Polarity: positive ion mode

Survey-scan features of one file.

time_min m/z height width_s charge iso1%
4.38 784.161 2.1e1 3 - -
4.39 337.060 6.8e1 4 - -
4.39 518.219 6.0e1 3 - -
4.39 1514.407 4.5e1 2 - -
4.39 202.090 3.3e1 5 - -
4.40 771.213 5.9e1 3 - -
4.40 143.106 2.5e1 4 - -
4.40 761.376 2.5e1 3 - -
4.41 1382.375 2.8e1 3 - -
4.41 1573.419 8.2e1 2 - -
4.41 647.158 4.4e1 4 - -
4.41 1575.413 3.1e1 2 - -
4.41 842.128 2.7e1 5 - -
4.41 809.206 2.3e1 3 - -
4.42 1302.264 8.0e1 3 1 88
4.42 801.192 6.7e1 2 - -
4.42 627.989 6.0e1 4 - -
4.42 1464.276 5.0e1 3 - -
4.43 373.245 3.9e1 4 - -
4.43 1465.330 2.5e1 4 - -
4.43 803.203 2.3e1 4 - -
4.44 840.125 3.6e1 4 - -
4.44 340.066 2.2e1 4 - -
4.44 665.086 2.0e1 4 - -
4.45 580.180 3.6e1 3 - -
4.45 235.183 3.2e1 5 - -
4.45 111.021 2.4e1 4 - -
4.46 804.106 3.7e1 4 - -
4.46 578.156 2.3e1 6 - -
4.46 158.963 8.0e1 8 - -
4.46 468.239 5.5e1 4 - -
4.46 359.173 3.2e1 2 - -
4.47 611.161 5.6e1 6 - -
4.49 496.219 7.4e1 4 - -
4.49 736.747 6.0e1 4 3 130
4.50 536.235 6.4e1 6 - -
4.50 130.966 3.7e1 6 - -
4.51 771.219 7.2e1 5 - -
4.51 536.224 5.8e1 4 - -
4.51 515.241 3.2e1 2 - -
